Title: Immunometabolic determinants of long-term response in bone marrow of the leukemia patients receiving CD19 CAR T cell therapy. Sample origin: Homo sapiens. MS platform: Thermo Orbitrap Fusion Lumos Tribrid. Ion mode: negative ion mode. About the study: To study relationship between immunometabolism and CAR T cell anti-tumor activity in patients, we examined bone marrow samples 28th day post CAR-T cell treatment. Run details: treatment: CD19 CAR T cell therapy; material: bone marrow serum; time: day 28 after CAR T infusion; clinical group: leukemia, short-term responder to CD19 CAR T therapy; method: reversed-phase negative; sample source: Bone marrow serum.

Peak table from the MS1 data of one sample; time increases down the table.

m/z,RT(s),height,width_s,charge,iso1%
205.0092,655,4.0e5,26,-,-
560.9990,655,4.0e5,4,-,-
423.0274,655,3.9e5,4,-,-
443.0337,655,3.8e5,12,-,-
448.9866,655,3.8e5,19,-,-
173.0030,655,3.8e5,19,-,-
470.9895,655,3.7e5,10,-,-
545.0434,655,3.6e5,16,-,-
258.9814,655,3.6e5,19,-,-
303.2332,656,1.3e6,2,-,-
507.3691,656,7.7e5,5,-,-
461.3274,656,5.9e5,19,-,-
533.3848,656,4.9e5,39,-,-
675.0466,656,4.3e5,6,-,-
591.0281,656,4.3e5,12,-,-
615.0089,656,3.8e5,13,-,-
551.0154,656,3.7e5,5,-,-
449.0435,656,3.2e5,11,-,-
277.0098,656,3.1e5,13,-,-
129.0557,656,3.0e5,23,-,-
651.0273,656,5.3e5,27,-,-
661.0310,657,4.2e5,24,-,-
255.0260,657,4.1e5,25,-,-
244.9848,657,3.8e5,23,-,-
499.0404,657,6.2e5,22,-,-
643.0408,657,5.8e5,50,-,-
238.9946,657,5.3e5,30,-,-
270.9813,657,4.3e5,24,-,-
204.9894,657,3.9e5,25,-,-
521.0438,657,3.8e5,24,-,-
591.4632,657,3.8e5,3,-,-
206.9883,658,3.7e5,25,-,-
246.9814,658,4.1e5,63,-,-
146.9233,658,3.8e5,3,-,-
512.4039,659,5.1e5,4,-,-
480.3098,660,1.0e6,14,-,-
563.0340,660,5.9e5,67,-,-
533.0247,660,4.9e5,31,-,-
575.0535,660,4.6e5,16,-,-
410.9901,660,4.5e5,31,-,-
159.0663,660,4.2e5,25,-,-
510.2533,661,7.7e5,27,-,-
142.9290,661,4.5e5,15,-,-
210.9996,661,4.5e5,36,-,-
593.0249,661,4.1e5,19,-,-
547.0028,661,4.0e5,8,-,-
693.0366,661,3.6e5,5,-,-
487.0412,661,3.3e5,4,-,-
642.3966,661,1.1e6,2,-,-
507.0280,661,9.9e5,45,-,-
493.3899,661,9.7e5,8,-,-
399.3271,661,9.5e5,2,-,-
287.1136,661,8.2e5,12,-,-
231.0874,661,8.1e5,9,-,-
459.0276,661,8.1e5,75,-,-
543.0467,661,8.0e5,45,-,-
429.0368,661,7.7e5,52,-,-
259.0822,661,7.3e5,10,-,-
451.3433,661,6.2e5,2,-,-
243.0874,661,5.7e5,7,-,-
473.2821,661,5.5e5,8,-,-
427.0404,661,5.0e5,5,-,-
407.3171,661,5.0e5,3,-,-
213.0768,661,5.0e5,6,-,-
136.8917,661,4.9e5,5,-,-
387.2024,661,4.9e5,7,-,-
423.0276,661,4.9e5,5,-,-
520.4091,661,4.8e5,4,-,-
301.1295,661,4.8e5,6,-,-
639.0286,661,4.7e5,10,-,-
427.1636,661,4.6e5,2,-,-
617.0258,661,4.5e5,22,-,-
395.0334,661,4.5e5,15,-,-
130.9290,661,4.3e5,5,-,-
551.0157,661,4.1e5,4,-,-
591.0484,661,4.0e5,10,-,-
342.9828,661,4.0e5,41,-,-
395.3167,662,9.2e5,5,-,-
273.1343,662,6.5e5,10,-,-
553.4112,662,6.5e5,4,-,-
343.1401,662,6.2e5,7,-,-
433.0484,662,5.9e5,64,-,-
329.1607,662,5.9e5,7,-,-
231.9317,662,5.9e5,19,-,-
441.3589,662,5.0e5,3,-,-
375.0262,662,4.3e5,41,-,-
271.1186,662,4.3e5,7,-,-
524.9996,662,3.9e5,8,-,-
333.0171,662,1.0e6,53,-,-
273.0979,662,8.0e5,11,-,-
427.2164,662,7.9e5,9,-,-
565.0492,662,7.7e5,83,-,-
515.0518,662,6.6e5,63,-,-
134.8652,662,5.6e5,12,-,-
257.1394,662,4.6e5,7,-,-
538.9967,662,4.2e5,7,-,-
516.9930,662,4.2e5,7,-,-
328.9858,662,4.1e5,3,-,-
154.9926,662,3.7e5,24,-,-
132.8678,664,8.4e5,19,-,-
854.5876,664,3.2e5,4,-,-
215.0924,664,1.1e6,9,-,-
497.3851,664,1.1e6,2,-,-
479.3744,664,7.2e5,5,-,-
259.1186,664,5.1e5,11,-,-
591.4632,664,4.8e5,4,-,-
117.0193,664,3.8e5,4,-,-
419.3171,665,1.2e6,7,-,-
459.3485,665,9.3e5,4,-,-
257.1031,665,5.5e5,8,-,-
187.0612,665,5.1e5,12,-,-
325.1845,665,4.7e5,8,-,-
409.3328,665,6.7e5,4,-,-
129.0557,665,3.7e5,9,-,-
157.0507,666,9.0e5,7,-,-
229.1082,666,5.6e5,9,-,-
518.3935,666,5.6e5,8,-,-
471.3483,666,5.6e5,9,-,-
469.3900,666,5.4e5,2,-,-
159.0663,666,5.0e5,9,-,-
199.0612,666,3.7e5,3,-,-
509.3848,667,9.4e5,12,-,-
492.3779,667,4.8e5,5,-,-
116.9957,668,4.3e5,23,-,-
495.0460,668,3.5e5,5,-,-
537.0383,668,4.3e5,8,-,-
414.9842,668,3.8e5,14,-,-
367.2642,669,1.1e6,2,-,-
178.2958,669,9.9e5,11,-,-
267.0068,669,6.1e5,33,-,-
292.9851,669,5.7e5,135,-,-
551.0153,669,4.3e5,4,-,-
591.0484,669,4.0e5,9,-,-
525.0373,669,3.8e5,8,-,-
306.9824,669,3.4e5,6,-,-
427.0401,670,3.3e5,11,-,-
433.3327,670,1.0e6,7,-,-
533.0247,670,4.1e5,8,-,-
589.4479,671,5.0e5,8,-,-
273.0165,672,1.2e6,102,-,-
661.0312,672,5.0e5,9,-,-
294.9826,672,4.6e5,16,-,-
573.0376,672,4.0e5,9,-,-
743.5431,672,3.1e5,6,-,-
575.0351,672,4.2e5,5,-,-
559.0029,672,3.8e5,12,-,-
224.9971,672,3.3e5,9,-,-
473.2825,672,3.3e5,3,-,-
467.3145,673,1.3e6,2,-,-
427.0210,673,8.7e5,63,-,-
214.9937,673,7.1e5,33,-,-
246.9816,673,5.0e5,111,-,-
263.0121,673,4.8e5,18,-,-
425.3640,673,4.7e5,2,-,-
236.9960,673,4.5e5,18,-,-
385.0105,674,1.1e6,63,-,-
254.9867,674,6.6e5,64,-,-
597.0556,674,5.2e5,15,-,-
282.9812,674,5.1e5,81,-,-
212.9977,674,4.6e5,30,-,-
206.9883,674,4.6e5,18,-,-
173.0030,674,4.2e5,13,-,-
545.0436,674,4.1e5,16,-,-
621.0383,674,3.5e5,8,-,-
253.0102,674,3.9e5,14,-,-
270.9813,675,4.2e5,17,-,-
561.4137,675,1.1e6,2,-,-
337.0293,675,8.1e5,55,-,-
547.0024,675,5.1e5,12,-,-
515.3742,675,4.7e5,3,-,-
261.0158,675,3.5e5,8,-,-
284.9971,676,9.4e5,64,-,-
266.9870,676,6.0e5,90,-,-
422.9906,676,4.1e5,12,-,-
378.9833,676,3.4e5,6,-,-
252.9907,677,6.4e5,144,-,-
188.9979,677,6.0e5,57,-,-
238.9947,677,5.6e5,113,-,-
192.9894,677,4.6e5,20,-,-
435.3484,677,8.6e5,4,-,-
223.0000,677,7.8e5,32,-,-
202.9936,677,6.1e5,58,-,-
257.0045,677,5.2e5,69,-,-
647.0153,677,4.5e5,5,-,-
142.9926,677,3.8e5,8,-,-
550.9957,677,3.8e5,11,-,-
330.9824,677,3.7e5,8,-,-
421.0298,678,3.7e5,16,-,-
307.0005,679,1.3e6,54,-,-
403.0207,679,1.2e6,127,-,-
319.0011,679,1.1e6,136,-,-
533.0427,679,1.1e6,42,-,-
286.9935,679,9.2e5,54,-,-
395.0137,679,9.1e5,137,-,-
387.0074,679,8.1e5,53,-,-
289.0101,679,7.0e5,58,-,-
489.0375,679,6.6e5,49,-,-
127.0012,679,6.3e5,22,-,-
377.0227,679,6.1e5,53,-,-
463.3435,679,6.0e5,5,-,-
